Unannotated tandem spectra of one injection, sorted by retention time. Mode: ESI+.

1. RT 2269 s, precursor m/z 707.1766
mz <- c(707.170, 357.070, 355.070, 356.071, 373.098, 223.062, 359.028, 361.026, 225.061, 431.089, 371.103, 301.058, 360.029, 372.097, 297.082, 226.954, 432.091, 299.068)
intensity <- c(100, 8, 7, 7, 5, 4, 3, 3, 3, 3, 3, 3, 3, 2, 2, 2, 2, 2)

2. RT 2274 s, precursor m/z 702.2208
mz <- c(355.069, 226.951, 429.090, 223.064, 359.030, 371.100, 297.083, 299.063, 356.070, 357.066, 372.100, 430.088, 285.010, 158.963, 281.050, 362.921, 445.119, 300.063)
intensity <- c(100, 51, 34, 34, 34, 33, 28, 26, 25, 18, 15, 14, 13, 11, 11, 10, 9, 8)

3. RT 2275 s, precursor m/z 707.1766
mz <- c(707.168, 357.068, 355.071, 356.069, 223.063, 373.098, 371.104, 431.085, 361.029, 300.063, 429.093, 299.064, 432.082, 281.053, 359.027, 285.012, 374.092, 430.088)
intensity <- c(100, 8, 8, 7, 5, 5, 4, 3, 3, 3, 3, 2, 2, 2, 2, 2, 2, 2)

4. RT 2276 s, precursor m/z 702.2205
mz <- c(355.070, 371.100, 223.063, 429.090, 226.951, 299.062, 356.072, 359.026, 357.068, 297.083, 372.103, 445.122, 281.053, 298.083, 430.090, 158.965, 294.939, 360.027)
intensity <- c(100, 50, 48, 44, 43, 41, 39, 32, 23, 19, 15, 13, 12, 12, 12, 11, 10, 9)

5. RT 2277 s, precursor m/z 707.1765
mz <- c(707.170, 356.071, 355.073, 357.067, 373.095, 430.091, 281.056, 226.952, 358.068, 360.031, 371.102, 223.062, 299.069, 361.026, 429.091, 224.065, 431.088, 300.060)
intensity <- c(100, 6, 5, 5, 5, 3, 3, 3, 3, 3, 2, 2, 2, 2, 2, 2, 2, 2)

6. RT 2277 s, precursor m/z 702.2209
mz <- c(355.071, 371.102, 226.952, 356.070, 299.062, 223.064, 429.089, 359.030, 372.104, 297.082, 445.120, 357.068, 281.053, 341.016, 373.097, 430.093, 362.925, 224.065)
intensity <- c(100, 43, 42, 41, 39, 36, 31, 29, 21, 20, 16, 16, 14, 13, 12, 12, 12, 11)

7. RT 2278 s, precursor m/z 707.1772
mz <- c(707.169, 357.069, 355.072, 356.071, 223.064, 373.096, 431.087, 360.030, 226.954, 281.052, 358.069, 361.024, 371.103, 224.062, 285.007, 372.102, 225.055, 359.030)
intensity <- c(100, 9, 7, 6, 5, 5, 5, 3, 3, 3, 3, 3, 3, 2, 2, 2, 2, 2)

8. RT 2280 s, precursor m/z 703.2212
mz <- c(355.070, 223.063, 356.072, 371.101, 226.951, 429.089, 299.061, 359.028, 701.412, 357.070, 297.083, 430.089, 372.102, 281.051, 373.099, 431.084, 285.012, 300.063)
intensity <- c(100, 41, 37, 34, 32, 30, 29, 24, 18, 17, 16, 14, 13, 12, 10, 10, 9, 9)

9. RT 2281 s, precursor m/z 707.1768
mz <- c(707.168, 355.068, 357.066, 356.070, 373.097, 431.083, 361.028, 224.064, 371.099, 281.050, 225.060, 223.064, 359.029, 359.060, 358.067, 447.117, 360.027, 300.066)
intensity <- c(100, 8, 8, 6, 4, 4, 4, 3, 3, 3, 3, 3, 3, 2, 2, 2, 2, 2)

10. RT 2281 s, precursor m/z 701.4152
mz <- c(355.070, 223.064, 371.101, 226.950, 429.090, 356.070, 701.407, 359.029, 299.063, 297.083, 357.067, 281.050, 430.088, 341.019, 285.010, 362.925, 149.045, 445.119)
intensity <- c(100, 49, 45, 43, 40, 38, 37, 35, 34, 26, 25, 15, 15, 15, 14, 14, 13, 12)

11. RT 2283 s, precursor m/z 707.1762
mz <- c(707.169, 357.068, 373.099, 356.069, 355.071, 223.063, 431.088, 358.068, 359.025, 360.029, 372.101, 430.092, 432.087, 224.064, 297.082, 299.069, 225.056, 447.130)
intensity <- c(100, 9, 6, 6, 5, 5, 4, 4, 4, 4, 3, 3, 3, 3, 3, 3, 3, 3)

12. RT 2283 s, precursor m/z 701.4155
mz <- c(355.069, 371.100, 701.408, 429.088, 226.951, 223.063, 299.061, 356.072, 357.067, 409.292, 359.026, 297.082, 372.098, 362.926, 341.018, 281.051, 430.090, 285.010)
intensity <- c(100, 58, 58, 44, 44, 44, 43, 38, 24, 23, 21, 20, 19, 16, 15, 15, 14, 14)

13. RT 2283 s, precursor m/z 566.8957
mz <- c(226.952, 158.964, 228.953, 161.022, 104.108, 227.959, 229.952, 159.966, 176.980, 207.060, 240.232, 362.932, 294.943, 565.354)
intensity <- c(100, 55, 13, 12, 9, 9, 8, 7, 7, 7, 7, 6, 6, 5)

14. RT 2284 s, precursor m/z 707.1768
mz <- c(707.169, 357.066, 355.072, 356.070, 431.088, 223.064, 299.061, 373.099, 224.062, 359.067, 372.096, 225.059, 430.086, 371.103, 226.953, 359.031, 361.026, 360.031)
intensity <- c(100, 9, 8, 6, 5, 5, 4, 4, 4, 4, 3, 3, 3, 3, 3, 3, 3, 3)

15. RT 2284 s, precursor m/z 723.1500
mz <- c(723.140, 158.960, 226.959, 204.095, 469.931, 472.815, 301.861, 525.242, 245.917, 553.245, 719.635, 720.451, 265.966, 554.250, 721.516, 685.439, 721.312, 475.942)
intensity <- c(100, 5, 4, 3, 3, 3, 3, 3, 3, 3, 3, 3, 3, 3, 3, 2, 2, 2)

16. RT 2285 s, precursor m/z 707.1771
mz <- c(707.170, 357.067, 355.071, 356.072, 223.065, 361.030, 373.101, 431.090, 358.067, 360.031, 224.065, 226.954, 299.062, 429.089, 371.103, 703.419, 374.107, 207.034)
intensity <- c(100, 12, 10, 8, 6, 5, 5, 4, 4, 4, 3, 3, 3, 3, 3, 3, 3, 2)

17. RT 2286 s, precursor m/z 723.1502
mz <- c(723.145, 226.951, 158.964, 136.006, 721.455, 608.886, 430.922, 244.175, 477.954, 453.167, 538.902, 294.937, 676.881)
intensity <- c(100, 9, 6, 4, 4, 4, 3, 3, 3, 3, 3, 3, 3)

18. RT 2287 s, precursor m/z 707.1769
mz <- c(707.171, 357.068, 355.069, 356.070, 299.067, 223.064, 431.088, 359.032, 358.067, 373.097, 374.099, 225.059, 372.104, 371.100, 343.013, 301.059, 297.083, 429.084)
intensity <- c(100, 13, 12, 8, 6, 6, 6, 5, 4, 4, 3, 3, 3, 3, 3, 2, 2, 2)

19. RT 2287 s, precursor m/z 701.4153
mz <- c(701.407, 355.070, 371.101, 223.064, 359.029, 356.071, 226.952, 299.064, 409.292, 429.089, 357.069, 430.091, 281.049, 555.350, 315.106, 297.083, 360.030, 224.066)
intensity <- c(100, 79, 34, 32, 30, 30, 29, 29, 26, 21, 15, 14, 13, 13, 11, 11, 11, 9)

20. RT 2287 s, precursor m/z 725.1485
mz <- c(525.228, 723.395, 553.257, 526.231, 723.146, 725.141, 554.272, 251.049, 339.286, 555.272, 467.102, 393.095, 197.978, 337.239, 392.286, 264.911, 539.312, 135.003)
intensity <- c(100, 51, 45, 36, 25, 25, 25, 16, 12, 11, 9, 8, 8, 8, 8, 7, 7, 7)

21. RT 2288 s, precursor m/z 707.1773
mz <- c(357.068, 355.070, 356.070, 373.100, 359.030, 223.062, 358.066, 431.086, 372.101, 299.065, 361.024, 360.026, 224.065, 447.105, 703.423, 429.088, 285.010, 430.086)
intensity <- c(100, 81, 81, 72, 63, 57, 56, 54, 40, 35, 33, 32, 31, 30, 29, 28, 27, 25)

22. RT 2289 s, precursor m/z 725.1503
mz <- c(525.226, 723.387, 553.255, 526.231, 723.130, 554.259, 725.144, 339.292, 217.096, 556.263, 251.047, 362.923, 685.802, 177.008, 234.110, 294.933, 553.504, 721.513)
intensity <- c(100, 60, 45, 33, 32, 23, 21, 17, 14, 12, 12, 10, 8, 7, 7, 7, 7, 7)

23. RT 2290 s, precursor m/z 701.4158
mz <- c(701.408, 355.070, 371.102, 429.087, 409.291, 223.064, 226.951, 359.029, 356.069, 299.063, 315.103, 503.245, 357.066, 430.090, 297.082, 281.049, 555.350, 372.104)
intensity <- c(100, 83, 31, 30, 28, 27, 27, 25, 23, 20, 18, 15, 15, 13, 13, 11, 10, 10)

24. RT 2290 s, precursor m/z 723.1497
mz <- c(723.143, 525.224, 226.948, 721.486, 381.100, 197.972, 299.268, 206.131, 309.211, 554.268, 580.538, 294.941, 362.925, 721.315)
intensity <- c(100, 13, 9, 7, 4, 4, 4, 4, 4, 4, 4, 4, 3, 3)

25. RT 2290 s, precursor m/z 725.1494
mz <- c(525.226, 723.388, 526.227, 553.260, 723.142, 554.263, 285.036, 527.232, 226.948, 251.048, 666.502, 149.123, 470.953, 528.235, 129.986, 179.834, 401.233, 243.137)
intensity <- c(100, 69, 37, 35, 25, 24, 9, 9, 8, 6, 6, 5, 5, 5, 5, 5, 5, 5)

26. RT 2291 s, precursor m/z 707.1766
mz <- c(707.170, 357.071, 223.065, 356.071, 373.097, 355.069, 301.062, 361.027, 372.099, 703.413, 360.032, 224.067, 225.049, 431.087, 358.071, 299.060, 374.099, 300.064)
intensity <- c(100, 17, 10, 9, 8, 8, 6, 5, 5, 5, 5, 5, 4, 4, 4, 3, 3, 3)

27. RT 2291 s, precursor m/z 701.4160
mz <- c(701.409, 355.071, 223.064, 371.103, 409.294, 429.090, 299.063, 356.071, 315.107, 359.029, 226.951, 357.069, 297.084, 372.105, 503.248, 281.052, 430.093, 341.020)
intensity <- c(100, 80, 34, 33, 31, 26, 25, 23, 21, 20, 17, 14, 14, 14, 13, 13, 12, 10)

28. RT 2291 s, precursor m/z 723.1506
mz <- c(723.147, 525.231, 579.532, 270.971, 581.403, 135.103, 713.750, 227.964, 311.297, 175.138, 226.952, 294.937, 362.951, 380.908, 721.532, 526.232, 553.270, 721.341)
intensity <- c(100, 8, 7, 6, 5, 5, 4, 4, 4, 4, 4, 4, 4, 4, 4, 3, 3, 3)

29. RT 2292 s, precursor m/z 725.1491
mz <- c(525.228, 723.395, 553.262, 723.149, 725.141, 526.227, 554.269, 226.951, 467.108, 413.257, 251.045, 319.205, 222.076, 285.038, 140.068, 294.320, 528.214, 721.463)
intensity <- c(100, 39, 18, 10, 10, 10, 5, 4, 4, 4, 4, 3, 3, 3, 3, 3, 3, 3)

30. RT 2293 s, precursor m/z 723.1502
mz <- c(723.142, 525.230, 362.927, 226.948, 553.258, 685.436, 158.962, 227.958, 413.269, 401.944, 542.906, 706.824, 117.098, 313.990, 720.977, 248.152, 175.939, 468.895)
intensity <- c(100, 25, 9, 7, 7, 7, 6, 6, 6, 5, 5, 5, 5, 5, 5, 5, 5, 5)

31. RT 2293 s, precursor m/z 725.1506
mz <- c(525.231, 723.392, 526.233, 553.259, 723.138, 725.144, 251.050, 554.259, 339.290, 362.922, 525.349, 543.236, 467.106, 177.035, 381.090, 392.300, 226.947, 116.999)
intensity <- c(100, 44, 25, 22, 11, 11, 9, 9, 9, 8, 6, 6, 6, 5, 5, 5, 4, 4)

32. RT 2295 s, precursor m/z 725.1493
mz <- c(525.229, 723.387, 526.226, 725.143, 723.143, 527.236, 553.265, 158.961, 226.951, 270.977, 285.037, 226.120, 554.268, 251.051, 430.924, 252.875, 307.294, 202.986)
intensity <- c(100, 43, 21, 21, 19, 11, 8, 7, 7, 7, 6, 6, 5, 5, 5, 4, 4, 4)

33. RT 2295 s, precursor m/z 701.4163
mz <- c(355.069, 226.952, 409.290, 371.100, 429.088, 223.064, 359.029, 356.069, 315.104, 299.060, 503.244, 357.067, 555.346, 341.016, 445.122, 362.925, 410.294, 281.050)
intensity <- c(100, 79, 64, 48, 34, 33, 32, 31, 28, 27, 24, 18, 17, 17, 16, 16, 15, 12)

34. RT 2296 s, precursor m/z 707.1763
mz <- c(707.167, 355.066, 357.070, 223.062, 299.059, 356.069, 226.948, 431.084, 703.411, 359.029, 371.105, 361.024, 372.099, 301.057, 429.089, 300.062, 430.089, 225.055)
intensity <- c(100, 13, 11, 8, 7, 6, 5, 5, 5, 4, 4, 4, 4, 4, 3, 3, 3, 3)

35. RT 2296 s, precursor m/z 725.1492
mz <- c(525.228, 723.391, 526.227, 725.143, 723.145, 226.954, 553.267, 336.935, 706.725, 527.237, 229.951, 270.973, 123.045, 164.007, 189.005, 339.293, 467.097, 359.054)
intensity <- c(100, 34, 27, 15, 13, 13, 12, 7, 6, 6, 6, 5, 5, 5, 5, 5, 5, 5)

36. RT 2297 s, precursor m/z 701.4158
mz <- c(701.406, 355.071, 226.952, 371.100, 409.293, 223.063, 359.030, 356.071, 429.089, 299.060, 430.092, 362.925, 315.104, 555.349, 503.249, 297.082, 281.053, 372.102)
intensity <- c(100, 54, 48, 36, 32, 31, 28, 25, 19, 17, 14, 14, 14, 14, 12, 11, 11, 10)

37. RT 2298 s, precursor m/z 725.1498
mz <- c(525.225, 526.230, 723.389, 226.951, 725.152, 723.151, 285.036, 527.236, 158.963, 339.291, 362.925, 116.080, 270.978, 410.161, 704.034, 191.021, 529.237, 365.134)
intensity <- c(100, 40, 40, 34, 29, 28, 19, 16, 15, 12, 11, 11, 9, 9, 9, 8, 8, 8)

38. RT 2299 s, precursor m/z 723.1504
mz <- c(723.141, 525.219, 226.949, 566.899, 526.215, 566.865, 578.514, 265.956, 271.973, 270.974, 281.139, 498.905, 319.228, 515.882, 537.931, 580.553, 651.480, 362.936)
intensity <- c(100, 29, 14, 12, 8, 8, 8, 8, 8, 8, 8, 8, 7, 7, 7, 7, 7, 6)

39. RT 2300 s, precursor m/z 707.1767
mz <- c(707.168, 355.069, 357.069, 361.022, 226.951, 356.072, 373.098, 225.061, 431.086, 223.067, 158.969, 301.062, 224.062, 358.066, 429.089, 360.028, 149.045, 287.007)
intensity <- c(100, 19, 10, 9, 8, 8, 7, 7, 6, 5, 5, 5, 5, 5, 4, 4, 4, 4)

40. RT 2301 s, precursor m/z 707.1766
mz <- c(707.169, 357.064, 356.072, 226.952, 355.068, 223.060, 373.097, 361.028, 371.106, 358.063, 299.085, 149.047, 300.069, 372.109, 431.088, 430.104, 225.040, 242.932)
intensity <- c(100, 23, 15, 10, 8, 8, 7, 7, 7, 6, 5, 5, 5, 5, 5, 4, 4, 4)

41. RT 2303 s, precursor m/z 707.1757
mz <- c(707.170, 357.069, 226.952, 355.069, 158.966, 224.066, 356.072, 430.094, 431.094, 372.104, 301.060, 371.104, 358.067, 299.063, 223.066, 297.088, 298.079, 281.057)
intensity <- c(100, 15, 12, 8, 7, 7, 7, 7, 7, 5, 5, 5, 5, 4, 4, 4, 4, 4)

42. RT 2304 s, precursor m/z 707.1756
mz <- c(707.171, 226.951, 356.072, 431.080, 371.101, 355.074, 357.072, 299.067, 362.029, 294.943, 223.062, 359.029, 432.085, 703.418, 361.027, 372.109, 228.961, 374.091)
intensity <- c(100, 11, 10, 9, 9, 6, 6, 6, 5, 5, 4, 4, 4, 4, 4, 4, 3, 3)

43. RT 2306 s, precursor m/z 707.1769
mz <- c(707.170, 226.952, 301.066, 355.071, 294.937, 359.025, 356.069, 358.070, 430.102, 357.067, 361.044, 227.959, 372.106, 446.377, 298.080, 362.933, 447.118, 431.087)
intensity <- c(100, 14, 9, 9, 8, 7, 7, 6, 6, 6, 6, 5, 5, 4, 4, 4, 4, 4)

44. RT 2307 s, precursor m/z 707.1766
mz <- c(707.168, 226.950, 355.068, 356.076, 227.948, 359.019, 431.091, 299.069, 704.604, 364.929, 228.954, 358.065, 372.112, 158.961, 301.063, 361.028, 360.039, 374.098)
intensity <- c(100, 15, 10, 9, 9, 7, 6, 6, 6, 6, 6, 6, 6, 5, 5, 5, 5, 5)

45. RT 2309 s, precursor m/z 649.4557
mz <- c(649.449, 226.953, 647.534, 137.069, 115.088, 369.310, 370.295, 237.225, 264.270, 387.319, 646.501, 533.456, 333.286, 351.299, 147.069, 134.092, 252.272, 306.901)
intensity <- c(100, 16, 15, 14, 11, 11, 10, 10, 9, 9, 9, 8, 7, 7, 7, 6, 6, 6)

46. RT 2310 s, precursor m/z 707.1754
mz <- c(707.168, 226.953, 223.062, 357.073, 358.064, 336.923, 227.960, 356.072, 355.072, 158.964, 313.263, 372.098, 429.083, 190.057, 373.097, 275.215, 283.040, 297.084)
intensity <- c(100, 34, 16, 14, 14, 14, 13, 11, 11, 10, 10, 10, 10, 9, 9, 9, 9, 9)

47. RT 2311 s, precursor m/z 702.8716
mz <- c(226.951, 355.070, 158.964, 362.927, 294.937, 299.067, 223.061, 371.099, 699.362, 430.915, 356.071, 359.028, 357.071, 700.363, 701.363, 429.086, 300.059, 375.079)
intensity <- c(100, 23, 17, 16, 14, 13, 11, 10, 10, 10, 10, 10, 8, 7, 6, 6, 5, 5)

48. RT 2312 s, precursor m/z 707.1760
mz <- c(707.168, 226.952, 358.071, 356.068, 294.935, 283.049, 374.091, 223.060, 361.030, 357.063, 227.948, 431.913, 174.940, 270.989, 355.069, 364.934, 225.056, 374.734)
intensity <- c(100, 28, 14, 13, 11, 10, 10, 9, 9, 8, 8, 7, 7, 6, 6, 6, 6, 6)

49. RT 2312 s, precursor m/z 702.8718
mz <- c(226.951, 355.069, 362.925, 158.963, 294.941, 356.070, 430.914, 223.062, 429.087, 358.064, 359.028, 357.069, 227.954, 297.083, 299.058, 700.354, 167.056, 298.083)
intensity <- c(100, 29, 29, 21, 20, 13, 11, 11, 11, 9, 9, 9, 9, 9, 7, 7, 7, 7)

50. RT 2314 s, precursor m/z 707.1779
mz <- c(226.951, 355.066, 158.965, 224.056, 357.076, 366.904, 498.891, 223.062, 341.007, 431.082, 226.052, 235.131, 281.056, 285.006, 301.064, 298.086, 313.272, 282.053)
intensity <- c(100, 48, 35, 28, 27, 22, 21, 20, 20, 20, 17, 17, 17, 17, 17, 16, 16, 15)

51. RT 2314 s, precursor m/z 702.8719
mz <- c(226.951, 362.928, 355.070, 294.940, 371.105, 158.965, 699.360, 430.915, 299.059, 223.063, 430.090, 429.086, 297.080, 225.048, 701.364, 228.955, 227.953, 372.100)
intensity <- c(100, 24, 17, 14, 10, 10, 8, 8, 8, 7, 7, 7, 7, 6, 6, 6, 5, 5)

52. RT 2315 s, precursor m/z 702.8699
mz <- c(226.951, 362.926, 158.965, 355.069, 700.370, 294.939, 359.032, 699.358, 429.088, 223.066, 297.085, 701.364, 430.919, 226.040, 299.065, 356.067, 357.074, 227.954)
intensity <- c(100, 22, 20, 15, 14, 12, 10, 9, 7, 7, 5, 5, 5, 4, 4, 4, 4, 4)

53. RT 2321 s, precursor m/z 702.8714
mz <- c(226.952, 362.925, 158.962, 294.939, 430.912, 355.069, 223.065, 699.355, 700.375, 371.097, 701.351, 356.074, 299.062, 373.088, 343.232, 184.069, 227.022, 295.947)
intensity <- c(100, 25, 22, 21, 12, 10, 10, 9, 6, 6, 5, 5, 5, 4, 4, 4, 4, 4)

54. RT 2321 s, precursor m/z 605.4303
mz <- c(605.425, 200.954, 226.949, 265.965, 355.076, 147.067, 160.034, 210.996, 239.104, 466.864, 147.043, 359.162, 377.099, 133.975, 200.986, 129.986, 246.158, 294.949)
intensity <- c(100, 5, 5, 4, 3, 3, 2, 2, 2, 2, 2, 2, 2, 2, 2, 2, 2, 2)

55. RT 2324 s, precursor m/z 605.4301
mz <- c(605.423, 265.964, 226.951, 129.991, 158.965, 355.072, 200.951, 381.143, 266.167, 284.084, 355.290, 174.936, 212.979, 149.136, 191.073, 239.083, 299.073, 403.234)
intensity <- c(100, 14, 11, 6, 6, 6, 5, 4, 4, 4, 4, 3, 3, 3, 3, 3, 3, 3)

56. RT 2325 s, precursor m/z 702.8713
mz <- c(226.952, 158.965, 362.924, 430.912, 355.069, 294.940, 223.060, 356.071, 359.034, 227.956, 699.351, 422.891, 159.965, 310.321, 372.106, 371.093, 200.952, 264.923)
intensity <- c(100, 25, 22, 15, 13, 11, 5, 5, 4, 4, 4, 4, 4, 3, 3, 3, 3, 3)

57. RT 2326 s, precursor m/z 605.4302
mz <- c(605.422, 200.955, 233.110, 299.061, 355.064, 603.349, 147.043, 359.039, 187.072, 198.983, 128.957, 129.984, 197.975, 603.383, 239.095, 279.198, 471.234, 226.942)
intensity <- c(100, 10, 8, 8, 6, 6, 5, 5, 5, 5, 5, 5, 5, 5, 4, 4, 4, 4)

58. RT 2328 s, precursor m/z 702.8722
mz <- c(226.952, 158.965, 362.924, 294.941, 430.920, 137.067, 299.062, 566.887, 700.558, 227.966, 355.063, 431.083, 701.360, 95.086, 90.978, 308.300, 357.064, 314.278)
intensity <- c(100, 24, 18, 15, 11, 5, 5, 4, 4, 4, 4, 4, 4, 3, 3, 3, 3, 3)

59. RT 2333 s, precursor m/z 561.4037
mz <- c(561.398, 559.347, 379.174, 393.179, 380.181, 226.945, 135.091, 242.925, 493.292, 221.102, 394.223, 501.701, 513.685, 559.509)
intensity <- c(100, 3, 2, 2, 2, 2, 2, 1, 1, 1, 1, 1, 1, 1)

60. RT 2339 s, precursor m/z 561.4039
mz <- c(561.398, 379.168, 393.183, 226.953, 145.063, 559.342, 233.120, 394.191, 189.099, 393.292, 559.523, 380.163)
intensity <- c(100, 16, 5, 5, 4, 3, 3, 3, 2, 2, 2, 2)

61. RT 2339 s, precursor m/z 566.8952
mz <- c(226.951, 158.965, 565.367, 227.955, 380.171, 294.942, 393.190, 563.407, 227.006, 362.928, 357.177, 495.286, 176.971, 120.967, 395.187, 563.324, 149.024, 179.962)
intensity <- c(100, 46, 7, 7, 6, 4, 4, 4, 4, 4, 3, 3, 3, 3, 3, 3, 3, 3)

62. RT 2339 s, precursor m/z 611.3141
mz <- c(611.308, 355.069, 357.068, 356.071, 239.096, 285.010, 418.990, 299.061, 266.999, 344.974, 301.054, 281.050, 283.049, 401.993, 287.005, 226.955, 200.954, 400.985)
intensity <- c(100, 45, 13, 12, 12, 11, 10, 9, 8, 8, 7, 7, 7, 6, 6, 6, 6, 6)

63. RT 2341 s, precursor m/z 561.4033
mz <- c(561.398, 379.171, 559.512, 189.097, 557.152, 559.344, 113.064, 281.924, 283.267, 309.223, 145.069, 158.964, 177.096, 226.950, 262.183, 424.275, 209.120, 559.146)
intensity <- c(100, 16, 9, 6, 6, 6, 6, 5, 5, 5, 4, 4, 4, 4, 4, 4, 4, 4)

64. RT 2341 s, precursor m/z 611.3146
mz <- c(611.309, 355.072, 239.098, 356.069, 149.045, 221.084, 357.064, 299.065, 135.001, 416.031, 167.053, 300.060, 285.009, 609.386, 241.094, 418.997, 286.001, 373.085)
intensity <- c(100, 56, 33, 23, 21, 16, 15, 15, 13, 12, 11, 11, 11, 10, 8, 8, 8, 8)

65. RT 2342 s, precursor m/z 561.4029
mz <- c(561.398, 379.172, 559.338, 121.101, 237.106, 189.096, 262.141, 380.167, 349.155, 174.998, 357.144, 529.567, 148.053, 167.145, 306.237, 365.136, 393.187, 559.132)
intensity <- c(100, 22, 10, 9, 8, 8, 8, 8, 7, 7, 7, 7, 6, 6, 6, 6, 6, 6)

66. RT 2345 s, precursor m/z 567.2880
mz <- c(226.951, 567.281, 158.964, 294.943, 564.399, 565.383, 113.949, 195.098, 90.979, 104.999, 117.091, 362.924, 564.654, 133.087, 227.951, 228.952, 371.214, 550.659)
intensity <- c(100, 94, 46, 11, 7, 6, 5, 5, 4, 4, 4, 4, 4, 4, 4, 4, 4, 4)

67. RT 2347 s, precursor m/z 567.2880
mz <- c(567.280, 226.951, 158.963, 227.953, 294.937, 176.976, 565.428, 565.277, 209.048, 309.194, 90.978, 492.365, 362.969, 456.902, 500.312, 564.603, 565.368)
intensity <- c(100, 79, 40, 6, 5, 5, 5, 4, 3, 3, 3, 3, 3, 3, 3, 3, 3)

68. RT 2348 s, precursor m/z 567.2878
mz <- c(567.281, 226.951, 158.962, 227.958, 228.953, 565.420, 565.371, 227.189, 362.943, 497.306, 129.989, 294.941, 565.326, 293.150, 565.288)
intensity <- c(100, 50, 32, 5, 4, 3, 3, 3, 3, 3, 2, 2, 2, 2, 2)

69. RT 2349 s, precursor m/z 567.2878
mz <- c(226.951, 158.963, 159.970, 227.956, 228.953, 294.945, 270.250, 90.974, 528.742, 229.084, 184.039, 287.182, 518.323, 531.310, 176.972, 429.259, 564.640, 362.924)
intensity <- c(100, 53, 10, 8, 8, 8, 5, 4, 4, 4, 4, 4, 4, 4, 4, 3, 3, 3)

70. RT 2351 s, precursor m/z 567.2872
mz <- c(226.952, 567.280, 158.964, 159.969, 227.951, 362.924, 294.943, 565.290, 565.387, 349.241, 209.048, 558.217, 565.340, 135.112, 156.075, 200.949, 227.222, 228.952)
intensity <- c(100, 90, 52, 9, 7, 6, 6, 6, 5, 4, 4, 4, 4, 3, 3, 3, 3, 3)

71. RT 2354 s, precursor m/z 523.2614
mz <- c(523.254, 521.343, 146.980, 177.064, 521.218, 184.887, 271.121, 299.265, 399.181)
intensity <- c(100, 7, 3, 3, 3, 3, 3, 3, 2)

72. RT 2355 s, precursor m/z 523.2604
mz <- c(523.257, 521.211, 521.252, 152.155, 323.163, 313.320, 521.351, 237.111, 106.039, 252.974, 146.068, 340.281, 399.199, 520.841)
intensity <- c(100, 5, 4, 3, 3, 3, 3, 2, 2, 2, 2, 2, 2, 2)

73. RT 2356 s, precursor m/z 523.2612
mz <- c(523.255, 521.340, 521.232, 317.200, 252.882, 177.088, 453.127, 161.064)
intensity <- c(100, 5, 5, 4, 4, 3, 3, 2)

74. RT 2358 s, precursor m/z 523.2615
mz <- c(523.258, 521.216, 165.097, 123.043, 225.906, 481.438, 521.259, 177.090, 521.342)
intensity <- c(100, 5, 3, 3, 3, 2, 2, 2, 2)

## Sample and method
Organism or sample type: Pseudomonas aeruginosa
MS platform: maXis
Preparation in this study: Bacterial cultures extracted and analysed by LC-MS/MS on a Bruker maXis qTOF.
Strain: PAO1 phzF2 transposon mutant
Treatment: phenazine-1-carboxylic acid
Genotype: phzF2 transposon insertion mutant
Data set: Paeruginosa PAO1 - PhzF2 metabolomics
